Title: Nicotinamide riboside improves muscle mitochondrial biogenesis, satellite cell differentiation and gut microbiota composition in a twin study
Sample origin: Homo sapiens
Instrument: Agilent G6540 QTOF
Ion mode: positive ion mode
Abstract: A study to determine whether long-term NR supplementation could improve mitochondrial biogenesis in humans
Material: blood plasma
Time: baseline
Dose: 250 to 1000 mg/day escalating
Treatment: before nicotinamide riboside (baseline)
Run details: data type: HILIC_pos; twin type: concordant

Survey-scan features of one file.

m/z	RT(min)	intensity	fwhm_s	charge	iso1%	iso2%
1424.329	3.33	4.0e2	4	-	-	-
459.308	3.34	2.3e3	9	-	-	-
503.334	3.34	1.9e3	8	-	-	-
401.266	3.34	1.5e3	7	-	-	-
547.360	3.34	1.4e3	9	1	37	-
591.384	3.34	1.2e3	7	-	-	-
1301.382	3.34	9.9e2	6	1	119	45
517.349	3.34	9.6e2	10	-	-	-
294.844	3.34	8.6e2	5	-	-	-
1299.386	3.34	7.5e2	6	-	-	-
1551.265	3.34	6.4e2	5	-	-	-
1257.398	3.34	6.1e2	6	-	-	-
881.573	3.34	5.6e2	6	-	-	-
1136.455	3.34	4.4e2	4	-	-	-
1425.313	3.34	4.2e2	4	-	-	-
1556.262	3.34	3.8e2	5	-	-	-
1216.418	3.35	2.2e3	6	-	-	-
1552.267	3.35	1.4e3	6	1	54	-
1382.342	3.35	1.3e3	7	-	-	-
1050.496	3.35	1.2e3	7	-	-	-
1047.497	3.35	1.1e3	6	-	-	-
1131.459	3.35	1.0e3	6	-	-	-
1174.438	3.35	9.0e2	6	1	74	58
1469.307	3.35	8.1e2	5	-	-	-
1049.499	3.35	7.8e2	6	-	-	-
921.560	3.35	7.8e2	6	1	73	-
126.921	3.35	6.0e2	4	-	-	-
1594.248	3.35	6.0e2	4	1	108	-
1304.377	3.35	5.9e2	6	-	-	-
53.767	3.35	4.3e2	4	-	-	-
1471.305	3.35	4.3e2	5	-	-	-
1384.342	3.36	2.0e3	6	-	-	-
371.257	3.36	1.7e3	9	-	-	-
473.326	3.36	1.3e3	3	-	-	-
445.293	3.36	1.1e3	8	1	37	-
1259.402	3.36	5.5e2	5	-	-	-
227.157	3.36	5.1e2	8	-	-	-
533.344	3.37	7.6e2	9	-	-	-
561.374	3.37	6.7e2	7	1	41	-
1388.339	3.37	5.3e2	5	-	-	-
459.772	3.37	4.8e2	6	-	-	-
545.733	3.37	4.5e2	6	-	-	-
399.249	3.37	4.3e2	4	-	-	-
577.371	3.38	7.1e2	8	-	-	-
635.413	3.38	6.1e2	9	-	-	-
665.420	3.38	4.3e2	4	-	-	-
385.271	3.39	1.3e3	9	-	-	-
357.239	3.39	8.9e2	3	-	-	-
233.079	3.39	5.9e2	7	-	-	-
277.105	3.39	4.5e2	8	-	-	-
125.107	3.40	1.6e3	6	-	-	-
189.053	3.40	6.7e2	8	-	-	-
316.322	3.40	6.3e2	6	-	-	-
194.118	3.41	1.8e3	4	-	-	-
198.128	3.41	1.5e3	7	-	-	-
880.505	3.41	1.3e3	4	-	-	-
884.494	3.41	1.3e3	2	-	-	-
857.573	3.41	1.3e3	2	-	-	-
878.507	3.41	1.3e3	2	-	-	-
901.434	3.41	1.1e3	3	-	-	-
636.415	3.41	1.1e3	7	-	-	-
899.432	3.41	1.0e3	2	-	-	-
377.324	3.41	8.5e2	5	-	-	-
985.149	3.41	8.1e2	5	-	-	-
905.428	3.41	6.8e2	2	-	-	-
926.354	3.41	6.6e2	4	-	-	-
941.288	3.41	6.4e2	3	-	-	-
1231.869	3.41	6.1e2	2	-	-	-
949.278	3.41	5.2e2	3	-	-	-
1008.076	3.42	2.3e3	3	-	-	-
1010.074	3.42	2.2e3	3	-	-	-
1006.077	3.42	2.1e3	3	-	-	-
166.087	3.42	1.9e3	3	-	-	-
838.642	3.42	1.6e3	2	-	-	-
1004.079	3.42	1.5e3	3	-	-	-
819.711	3.42	1.5e3	2	-	-	-
840.639	3.42	1.4e3	2	-	-	-
1012.072	3.42	1.4e3	3	-	-	-
859.573	3.42	1.3e3	3	-	-	-
817.714	3.42	1.3e3	2	-	-	-
987.146	3.42	1.2e3	3	-	-	-
836.645	3.42	1.1e3	2	-	-	-
784.281	3.42	1.0e3	3	-	-	-
364.343	3.42	1.0e3	3	-	-	-
964.217	3.42	9.9e2	4	-	-	-
947.286	3.42	9.7e2	3	-	-	-
151.096	3.42	9.4e2	6	-	-	-
882.499	3.42	9.3e2	2	-	-	-
796.783	3.42	8.9e2	2	-	-	-
966.217	3.42	8.8e2	4	-	-	-
924.359	3.42	8.7e2	4	-	-	-
922.361	3.42	8.6e2	4	-	-	-
943.290	3.42	8.5e2	3	-	-	-
798.781	3.42	7.9e2	2	-	-	-
903.429	3.42	7.8e2	4	-	-	-
989.141	3.42	7.2e2	3	-	-	-
959.966	3.42	7.1e2	2	-	-	-
945.286	3.42	7.1e2	4	-	-	-
782.281	3.42	6.9e2	4	-	-	-
920.365	3.42	6.2e2	4	-	-	-
628.501	3.42	4.7e2	3	-	-	-
322.286	3.42	4.7e2	6	-	-	-
970.215	3.42	4.4e2	5	-	-	-
983.152	3.42	4.3e2	4	-	-	-
376.298	3.43	2.3e3	4	-	-	-
264.756	3.43	1.9e3	6	-	-	-
484.557	3.43	1.7e3	5	-	-	-
560.485	3.43	1.3e3	11	-	-	-
710.347	3.43	1.1e3	3	-	-	-
122.081	3.43	1.1e3	3	-	-	-
558.489	3.43	1.1e3	5	-	-	-
55.990	3.43	1.1e3	2	-	-	-
562.483	3.43	1.0e3	4	-	-	-
632.420	3.43	8.9e2	3	-	-	-
408.627	3.43	8.5e2	12	-	-	-
708.350	3.43	8.2e2	4	-	-	-
226.158	3.43	8.0e2	9	-	-	-
1002.080	3.43	7.7e2	3	-	-	-
395.354	3.43	7.6e2	4	-	-	-
190.823	3.43	7.6e2	12	-	-	-
91.966	3.43	7.0e2	2	-	-	-
634.418	3.43	6.9e2	5	-	-	-
478.206	3.43	6.9e2	3	-	-	-
242.221	3.43	6.1e2	6	-	-	-
564.480	3.43	6.0e2	9	-	-	-
786.277	3.43	5.9e2	4	-	-	-
1014.069	3.43	5.8e2	4	-	-	-
181.134	3.43	4.5e2	6	-	-	-
991.140	3.43	4.3e2	4	-	-	-
520.337	3.43	3.8e2	6	-	-	-
992.096	3.43	3.8e2	3	-	-	-
188.826	3.44	2.1e3	13	-	-	-
334.694	3.44	2.0e3	7	-	-	-
486.554	3.44	1.6e3	8	-	-	-
412.621	3.44	1.4e3	9	-	-	-
488.550	3.44	1.1e3	5	-	-	-
340.685	3.44	1.1e3	9	-	-	-
712.345	3.44	1.0e3	4	-	-	-
482.559	3.44	7.9e2	7	-	-	-
414.619	3.44	6.9e2	10	-	-	-
556.487	3.44	5.3e2	6	-	-	-
990.104	3.44	4.2e2	3	-	-	-
410.623	3.45	1.6e3	12	-	-	-
638.413	3.46	5.1e2	4	-	-	-
283.175	3.46	4.3e2	7	-	-	-
71.037	3.47	8.5e2	7	-	-	-
334.309	3.48	4.0e2	4	-	-	-
189.058	3.52	1.1e3	9	-	-	-
225.035	3.53	1.1e3	7	-	-	-
364.142	3.53	7.3e2	9	-	-	-
524.370	3.53	5.3e2	7	-	-	-
464.192	3.53	5.3e2	4	-	-	-
145.097	3.53	4.9e2	8	-	-	-
219.068	3.53	4.6e2	9	-	-	-
638.411	3.53	3.9e2	4	-	-	-
338.688	3.54	2.1e3	15	-	-	-
173.093	3.54	1.8e3	7	-	-	-
366.373	3.54	1.0e3	8	-	-	-
276.197	3.54	9.8e2	13	-	-	-
628.500	3.54	7.1e2	43	-	-	-
391.287	3.54	7.1e2	7	-	-	-
260.041	3.54	6.5e2	4	-	-	-
227.032	3.54	5.7e2	4	-	-	-
184.046	3.54	5.4e2	10	-	-	-
786.201	3.54	5.1e2	5	-	-	-
1004.077	3.54	5.0e2	7	-	-	-
924.357	3.54	4.9e2	5	-	-	-
490.548	3.54	4.6e2	12	-	-	-
191.073	3.54	3.8e2	4	-	-	-
116.891	3.55	1.5e3	7	-	-	-
468.581	3.55	8.6e2	10	-	-	-
994.098	3.55	7.5e2	7	-	-	-
547.400	3.55	7.2e2	7	-	-	-
594.161	3.55	7.0e2	5	-	-	-
308.118	3.55	6.8e2	6	-	-	-
271.972	3.55	6.7e2	2	-	-	-
269.977	3.55	6.4e2	5	-	-	-
974.127	3.55	5.2e2	6	-	-	-
396.647	3.55	5.2e2	18	-	-	-
292.901	3.55	5.2e2	4	-	-	-
334.310	3.55	5.1e2	4	-	-	-
880.501	3.55	5.1e2	9	-	-	-
454.378	3.55	4.8e2	3	-	-	-
708.351	3.55	4.4e2	6	-	-	-
498.402	3.55	4.3e2	5	-	-	-
782.569	3.55	4.1e2	10	-	-	-
694.371	3.55	4.0e2	10	-	-	-
101.060	3.55	3.8e2	8	-	-	-
337.143	3.56	1.9e3	9	1	26	-
301.119	3.56	1.5e3	6	-	-	-
435.179	3.56	7.0e2	7	-	-	-
239.083	3.56	6.9e2	8	-	-	-
758.566	3.56	6.4e2	7	-	-	-
337.331	3.56	6.4e2	6	-	-	-
990.109	3.56	4.9e2	7	-	-	-
320.963	3.56	4.3e2	4	-	-	-
258.100	3.56	4.2e2	7	-	-	-
290.905	3.56	4.1e2	4	-	-	-
996.091	3.56	3.9e2	6	-	-	-
285.006	3.57	1.7e3	6	-	-	-
336.324	3.57	1.5e3	9	-	-	-
283.008	3.57	1.3e3	5	-	-	-
266.754	3.57	6.7e2	6	-	-	-
1008.076	3.57	6.5e2	7	-	-	-
544.511	3.57	6.5e2	6	-	-	-
282.279	3.57	6.4e2	12	-	-	-
428.337	3.57	6.4e2	8	-	-	-
504.207	3.57	5.9e2	9	-	-	-
318.720	3.57	5.8e2	10	-	-	-
262.252	3.57	5.5e2	15	-	-	-
990.098	3.57	5.5e2	7	-	-	-
322.962	3.57	5.2e2	6	-	-	-
542.511	3.57	5.2e2	3	-	-	-
546.507	3.57	4.8e2	9	-	-	-
620.445	3.57	4.7e2	4	-	-	-
222.113	3.57	4.7e2	13	-	-	-
988.102	3.57	4.4e2	6	-	-	-
496.341	3.58	1.2e3	9	-	-	-
312.156	3.58	1.1e3	8	-	-	-
470.579	3.58	8.9e2	12	-	-	-
272.233	3.58	7.8e2	13	-	-	-
351.330	3.58	7.4e2	8	-	-	-
675.676	3.58	7.1e2	7	-	-	-
243.134	3.58	6.9e2	20	-	-	-
992.101	3.58	6.4e2	7	-	-	-
472.575	3.58	6.0e2	10	-	-	-
618.442	3.58	5.8e2	9	-	-	-
172.851	3.58	5.4e2	12	-	-	-
279.030	3.58	5.4e2	8	-	-	-
615.090	3.58	5.1e2	7	-	-	-
863.560	3.58	4.3e2	8	-	-	-
313.156	3.58	4.2e2	9	-	-	-
210.159	3.58	4.0e2	5	-	-	-
324.711	3.58	3.9e2	4	-	-	-
312.326	3.59	9.0e2	18	-	-	-
408.179	3.59	7.1e2	8	-	-	-
322.714	3.59	6.4e2	13	-	-	-
297.244	3.59	5.3e2	9	-	-	-
290.106	3.59	5.0e2	7	-	-	-
602.471	3.59	4.0e2	7	-	-	-
275.733	3.59	4.0e2	7	-	-	-
367.376	3.59	3.9e2	12	-	-	-
376.298	3.60	1.5e3	10	-	-	-
308.295	3.60	1.4e3	35	-	-	-
664.457	3.60	1.0e3	31	-	-	-
320.717	3.60	9.1e2	14	-	-	-
469.394	3.60	8.5e2	14	-	-	-
302.121	3.60	7.5e2	9	-	-	-
266.106	3.60	7.4e2	6	-	-	-
817.710	3.60	5.3e2	16	-	-	-
369.382	3.60	5.0e2	8	-	-	-
392.653	3.60	5.0e2	8	-	-	-
171.149	3.60	4.8e2	18	-	-	-
300.201	3.60	4.4e2	9	-	-	-
768.307	3.60	4.1e2	7	-	-	-
821.707	3.60	3.9e2	15	-	-	-
394.649	3.62	9.0e2	9	-	-	-
346.132	3.62	8.3e2	6	-	-	-
170.855	3.62	6.9e2	9	-	-	-
302.125	3.62	6.8e2	6	-	-	-
354.346	3.62	5.7e2	7	-	-	-
139.052	3.62	5.7e2	13	-	-	-
676.679	3.62	5.2e2	6	-	-	-
128.071	3.62	4.5e2	8	-	-	-
248.782	3.62	4.4e2	7	-	-	-
378.674	3.62	4.2e2	6	-	-	-
497.345	3.62	3.9e2	7	-	-	-
410.345	3.62	3.8e2	8	-	-	-
244.787	3.63	8.7e2	7	-	-	-
323.054	3.63	7.6e2	6	-	-	-
378.326	3.63	6.0e2	8	-	-	-
318.718	3.63	5.9e2	6	-	-	-
285.296	3.63	5.8e2	10	-	-	-
391.345	3.63	5.0e2	7	-	-	-
166.086	3.63	4.8e2	9	-	-	-
483.128	3.63	4.7e2	4	-	-	-
288.231	3.63	4.2e2	7	-	-	-
976.123	3.63	3.8e2	7	-	-	-
446.135	3.63	3.8e2	10	-	-	-
299.139	3.64	9.8e2	10	-	-	-
333.300	3.64	7.3e2	16	-	-	-
469.388	3.64	6.0e2	5	-	-	-
520.339	3.64	4.5e2	9	-	-	-
398.372	3.64	4.0e2	4	-	-	-
246.784	3.65	8.5e2	12	-	-	-
402.097	3.65	6.8e2	6	-	-	-
103.050	3.65	4.2e2	7	-	-	-
281.001	3.65	4.1e2	4	-	-	-
746.561	3.65	4.0e2	21	-	-	-
512.416	3.66	2.0e3	55	-	-	-
122.081	3.66	9.5e2	15	-	-	-
375.098	3.66	7.7e2	12	-	-	-
199.128	3.66	6.6e2	9	-	-	-
540.447	3.67	1.7e3	46	-	-	-
336.314	3.67	9.8e2	31	-	-	-
227.176	3.67	8.2e2	6	-	-	-
305.044	3.67	7.3e2	7	-	-	-
196.024	3.68	1.3e3	10	-	-	-
273.050	3.68	1.3e3	5	-	-	-
350.114	3.68	5.4e2	7	-	-	-
796.783	3.68	5.3e2	10	-	-	-
81.988	3.68	5.2e2	6	-	-	-
498.401	3.68	5.1e2	6	-	-	-
585.353	3.68	4.0e2	7	-	-	-
673.527	3.68	3.9e2	4	-	-	-
59.060	3.68	3.9e2	10	-	-	-
350.326	3.69	1.9e3	65	1	26	-
381.338	3.69	5.3e2	7	-	-	-
170.082	3.69	5.2e2	5	-	-	-
251.156	3.69	3.9e2	6	-	-	-
123.055	3.69	3.8e2	4	-	-	-
364.342	3.70	1.3e3	16	-	-	-
212.143	3.70	1.3e3	20	-	-	-
114.055	3.70	6.8e2	8	-	-	-
199.130	3.70	5.7e2	4	-	-	-
585.477	3.70	4.6e2	27	-	-	-
119.089	3.70	4.5e2	15	-	-	-
380.673	3.70	3.8e2	7	-	-	-
210.160	3.71	4.6e2	5	-	-	-
229.199	3.71	4.3e2	19	-	-	-
476.190	3.71	4.3e2	6	-	-	-
408.368	3.72	2.1e3	56	-	-	-
571.460	3.72	8.7e2	42	-	-	-
615.486	3.72	7.7e2	29	-	-	-
391.341	3.72	6.3e2	8	-	-	-
195.185	3.72	4.9e2	16	-	-	-
794.785	3.72	4.5e2	13	-	-	-
114.065	3.73	1.0e3	15	-	-	-
707.491	3.73	8.7e2	27	-	-	-
151.096	3.74	2.1e3	60	-	-	-
557.445	3.74	7.8e2	9	-	-	-
153.139	3.74	6.8e2	5	-	-	-
202.918	3.74	6.5e2	6	-	-	-
410.349	3.74	4.3e2	5	-	-	-
224.131	3.74	4.0e2	5	-	-	-
276.197	3.75	8.8e2	13	-	-	-
402.101	3.75	5.3e2	4	-	-	-
347.317	3.75	4.0e2	10	-	-	-
111.091	3.75	3.8e2	16	-	-	-
281.090	3.76	7.2e2	6	-	-	-
142.096	3.76	6.6e2	17	-	-	-
193.143	3.76	4.5e2	11	-	-	-
280.236	3.76	4.4e2	10	-	-	-
454.369	3.76	4.0e2	9	-	-	-
228.196	3.77	2.2e3	19	-	-	-
227.170	3.77	8.7e2	5	-	-	-
708.496	3.77	6.8e2	13	-	-	-
428.384	3.77	6.4e2	17	-	-	-
162.127	3.77	5.9e2	4	-	-	-
600.468	3.78	1.2e3	37	1	46	-
203.064	3.78	7.5e2	22	-	-	-
158.154	3.78	6.6e2	9	-	-	-
155.118	3.78	3.8e2	4	-	-	-
164.074	3.79	8.4e2	6	-	-	-
237.233	3.79	6.4e2	6	-	-	-
378.324	3.79	6.2e2	26	-	-	-
385.352	3.79	5.0e2	8	-	-	-
392.291	3.79	4.0e2	5	-	-	-
365.346	3.80	5.6e2	11	-	-	-
234.221	3.80	5.4e2	26	-	-	-
688.520	3.80	5.2e2	13	-	-	-
147.048	3.80	4.9e2	4	-	-	-
227.176	3.81	1.0e3	3	-	-	-
402.096	3.81	5.8e2	5	-	-	-
325.199	3.82	4.5e2	5	-	-	-
439.383	3.83	1.5e3	32	-	-	-
214.181	3.83	4.7e2	6	-	-	-
380.338	3.84	1.8e3	37	1	35	-
298.166	3.84	1.7e3	6	-	-	-
409.372	3.84	7.6e2	26	-	-	-
239.149	3.84	7.5e2	12	-	-	-
584.473	3.85	1.2e3	39	-	-	-
175.108	3.85	1.1e3	9	-	-	-
166.085	3.85	8.3e2	7	-	-	-
702.535	3.85	6.3e2	43	-	-	-
114.092	3.85	5.4e2	26	-	-	-
178.159	3.85	4.5e2	5	-	-	-
464.192	3.86	1.2e3	7	-	-	-
98.919	3.86	5.6e2	3	-	-	-
153.139	3.86	5.1e2	13	-	-	-
131.161	3.86	4.8e2	5	-	-	-
188.139	3.87	1.8e3	5	-	-	-
227.173	3.87	1.2e3	4	-	-	-
557.443	3.87	6.0e2	6	-	-	-
195.148	3.87	5.4e2	6	-	-	-
173.130	3.87	5.0e2	4	-	-	-
128.068	3.87	3.8e2	6	-	-	-
304.743	3.87	3.8e2	2	-	-	-
496.421	3.88	1.9e3	54	-	-	-
614.484	3.88	1.4e3	48	-	-	-
243.289	3.89	1.0e3	12	-	-	-
453.398	3.89	7.8e2	27	-	-	-
351.330	3.89	6.6e2	29	-	-	-
174.129	3.89	5.0e2	6	-	-	-
422.303	3.89	3.9e2	15	-	-	-
96.922	3.90	8.5e2	11	-	-	-
257.221	3.90	6.2e2	11	-	-	-
484.405	3.90	4.8e2	8	-	-	-
402.098	3.90	4.3e2	9	-	-	-
452.358	3.90	4.1e2	7	-	-	-
